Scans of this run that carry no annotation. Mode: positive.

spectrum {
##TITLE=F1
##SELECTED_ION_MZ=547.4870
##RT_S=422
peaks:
285.242 100
95.092 96
545.405 95
465.328 89
419.293 87
506.310 77
319.268 73
189.165 71
175.218 69
529.391 69
509.309 63
399.303 60
123.118 58
503.322 57
400.313 54
528.375 53
81.073 51
528.583 51
}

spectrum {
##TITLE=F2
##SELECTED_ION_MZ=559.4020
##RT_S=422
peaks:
559.405 100
544.479 22
135.118 14
543.447 13
319.273 12
541.471 11
170.997 9
171.105 9
282.178 7
262.258 7
375.323 7
278.994 6
410.336 6
145.101 6
311.151 6
335.139 6
301.260 6
93.075 6
}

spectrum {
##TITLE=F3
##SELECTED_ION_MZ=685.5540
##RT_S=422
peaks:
672.555 100
351.244 93
}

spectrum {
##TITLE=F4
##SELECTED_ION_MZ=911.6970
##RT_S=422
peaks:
683.367 100
684.366 44
468.349 29
909.649 28
631.321 19
637.464 17
679.425 13
893.489 12
}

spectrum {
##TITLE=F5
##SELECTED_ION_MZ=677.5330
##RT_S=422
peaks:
340.254 100
675.511 99
675.600 59
638.410 50
505.392 49
233.237 35
639.420 35
473.337 34
69.067 27
518.395 25
279.238 23
382.222 22
399.144 22
440.311 22
}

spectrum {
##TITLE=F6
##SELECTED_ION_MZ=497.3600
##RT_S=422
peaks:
497.357 100
459.289 14
425.298 2
457.327 2
89.057 1
479.351 1
481.292 1
113.053 1
458.313 1
426.303 1
215.149 1
289.180 1
467.335 1
89.066 1
423.320 1
283.171 1
207.102 1
209.123 1
}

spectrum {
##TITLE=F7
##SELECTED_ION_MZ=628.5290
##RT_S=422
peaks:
349.236 100
335.215 71
350.236 36
599.462 27
249.145 27
415.252 25
319.223 21
317.207 18
351.248 16
303.230 15
354.270 15
598.437 13
335.231 13
294.217 13
613.481 12
611.401 11
133.084 11
348.222 11
}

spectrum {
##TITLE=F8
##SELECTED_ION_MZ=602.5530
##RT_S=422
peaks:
585.445 100
201.138 86
308.291 74
375.240 64
337.230 61
561.338 58
95.085 48
407.287 46
306.277 43
313.263 42
207.107 39
303.263 36
327.299 33
326.304 32
289.174 32
310.252 30
137.060 29
161.105 29
}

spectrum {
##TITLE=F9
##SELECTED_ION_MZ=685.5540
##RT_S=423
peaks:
351.252 100
457.392 73
407.274 58
403.284 37
}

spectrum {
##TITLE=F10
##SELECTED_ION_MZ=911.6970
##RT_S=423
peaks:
683.367 100
249.144 23
337.275 22
880.596 20
293.210 18
468.332 18
909.663 17
169.163 16
167.110 15
460.276 15
632.337 13
449.307 11
737.458 11
909.555 11
879.541 10
263.246 10
}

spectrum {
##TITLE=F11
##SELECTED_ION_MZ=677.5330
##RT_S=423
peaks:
677.533 100
303.233 23
675.523 19
465.311 17
662.427 13
155.070 13
337.271 11
292.317 11
662.378 9
264.238 9
287.218 8
633.311 8
129.065 8
319.242 8
540.475 8
637.400 8
339.251 8
262.257 8
}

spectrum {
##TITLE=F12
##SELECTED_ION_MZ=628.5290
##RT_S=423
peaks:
349.234 100
335.221 88
349.250 32
249.145 30
89.060 30
133.089 27
335.200 16
611.443 15
337.257 14
319.225 14
613.473 13
350.243 12
455.389 11
303.233 11
371.227 10
275.203 10
416.253 10
171.112 10
}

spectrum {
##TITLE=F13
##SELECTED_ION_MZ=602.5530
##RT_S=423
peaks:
161.126 100
331.185 87
165.122 75
194.111 70
263.166 68
177.127 65
335.218 59
207.101 52
321.234 47
531.393 40
205.124 32
220.142 31
326.305 31
584.441 30
183.122 26
201.160 25
585.321 24
77.038 23
}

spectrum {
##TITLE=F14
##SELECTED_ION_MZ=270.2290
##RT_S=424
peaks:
88.075 100
158.137 41
}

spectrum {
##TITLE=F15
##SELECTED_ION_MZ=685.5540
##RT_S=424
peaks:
351.249 100
683.578 41
313.293 36
407.282 31
429.100 30
670.374 25
389.217 20
298.362 18
675.058 16
614.446 15
643.629 15
643.398 15
}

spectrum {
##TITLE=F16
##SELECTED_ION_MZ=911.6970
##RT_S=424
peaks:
684.368 100
683.365 75
171.115 65
749.495 56
583.365 44
631.301 39
911.692 38
107.085 37
457.366 37
277.214 35
632.463 35
683.343 34
812.385 32
695.365 27
604.541 26
685.384 23
305.194 22
419.034 22
}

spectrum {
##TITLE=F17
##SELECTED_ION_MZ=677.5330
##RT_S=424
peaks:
675.514 100
505.352 54
660.590 48
262.252 45
375.331 42
500.472 36
338.269 35
135.115 32
185.076 32
621.364 32
571.445 30
291.211 28
339.261 28
362.311 28
405.450 28
185.152 25
395.276 25
}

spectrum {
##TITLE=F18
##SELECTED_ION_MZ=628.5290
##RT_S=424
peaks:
349.227 100
349.242 89
335.217 83
613.487 45
415.261 38
89.061 37
249.146 34
317.212 33
350.234 26
133.089 24
415.234 20
336.213 17
335.258 16
177.114 16
293.330 15
435.330 14
163.047 13
339.292 13
}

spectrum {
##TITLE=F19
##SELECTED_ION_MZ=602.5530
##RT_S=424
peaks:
177.131 100
585.746 100
436.386 62
600.579 58
163.074 53
207.105 44
584.357 43
301.224 42
323.269 42
131.086 40
175.102 39
270.244 38
314.242 38
215.177 36
230.132 36
458.350 36
222.085 35
307.273 35
}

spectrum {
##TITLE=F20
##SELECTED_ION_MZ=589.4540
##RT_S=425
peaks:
335.220 100
414.279 53
197.130 50
235.132 40
552.357 33
454.346 28
283.265 26
393.251 24
257.236 24
573.487 21
265.230 20
277.214 19
}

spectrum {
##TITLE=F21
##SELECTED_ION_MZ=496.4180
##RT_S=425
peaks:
89.062 100
133.086 91
283.174 83
177.115 47
261.125 29
284.174 26
195.122 21
477.335 16
239.216 15
262.129 12
381.278 12
243.121 12
98.094 10
396.312 8
439.318 8
457.289 8
90.063 8
496.411 8
}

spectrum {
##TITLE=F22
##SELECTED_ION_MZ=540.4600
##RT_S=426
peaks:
133.086 100
89.060 73
327.203 63
177.111 21
328.199 19
301.119 11
239.146 8
409.291 7
345.020 6
195.126 6
520.386 6
505.444 6
538.813 6
538.511 5
521.438 5
540.455 5
87.047 5
178.116 5
}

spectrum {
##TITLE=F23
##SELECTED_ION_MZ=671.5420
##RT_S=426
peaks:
653.475 100
531.365 87
335.220 74
583.394 46
654.471 38
133.086 37
391.248 23
584.403 22
225.212 22
418.278 17
532.363 17
597.416 15
151.098 15
336.228 15
571.390 13
502.355 13
419.269 12
319.233 12
}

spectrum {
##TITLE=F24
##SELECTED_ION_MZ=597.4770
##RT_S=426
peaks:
319.224 100
320.227 21
317.209 12
301.212 6
579.432 4
245.151 4
81.071 4
}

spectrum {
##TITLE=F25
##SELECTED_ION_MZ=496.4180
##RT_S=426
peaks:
283.175 100
133.086 99
89.060 94
177.113 51
195.118 13
239.148 9
353.316 9
425.297 8
261.131 7
90.064 7
207.090 7
357.224 7
284.171 6
479.340 6
91.065 5
477.335 5
381.278 5
455.305 4
}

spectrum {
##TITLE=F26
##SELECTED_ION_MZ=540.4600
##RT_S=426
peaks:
133.086 100
89.059 60
327.203 37
177.112 26
283.176 11
481.327 10
511.351 10
363.333 8
328.195 7
415.283 7
135.096 6
523.458 6
134.093 6
262.242 6
254.249 6
102.132 6
221.148 5
482.272 5
}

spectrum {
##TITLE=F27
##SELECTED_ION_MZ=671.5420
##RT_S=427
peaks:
583.396 100
653.484 55
531.363 40
654.474 35
584.394 23
653.456 15
418.270 15
391.249 11
459.285 11
532.371 10
184.075 10
267.139 8
335.216 8
655.469 8
584.415 7
597.416 6
584.372 6
571.405 6
}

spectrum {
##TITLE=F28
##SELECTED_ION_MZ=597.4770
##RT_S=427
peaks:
319.225 100
320.231 16
}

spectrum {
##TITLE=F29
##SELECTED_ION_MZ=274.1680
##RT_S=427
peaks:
121.104 100
149.137 67
274.170 61
213.167 56
135.081 55
167.107 54
120.090 53
93.073 41
160.120 41
149.910 35
83.086 31
250.189 29
69.072 29
225.088 28
117.079 26
175.151 26
185.090 26
185.128 26
}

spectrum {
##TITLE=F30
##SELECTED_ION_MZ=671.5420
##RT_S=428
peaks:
583.396 100
584.395 25
654.477 23
531.362 16
335.217 15
653.467 11
653.500 10
584.414 8
655.475 8
391.237 8
653.444 7
571.395 6
656.489 6
418.275 5
319.158 5
133.083 4
585.405 4
431.276 4
}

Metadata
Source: Lecanicillium psalliotae
MS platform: Xevo TQ MS
Medium: brown rice
Strain: H35
Project: L psaliote H35 pure compared on three substrates
Accession: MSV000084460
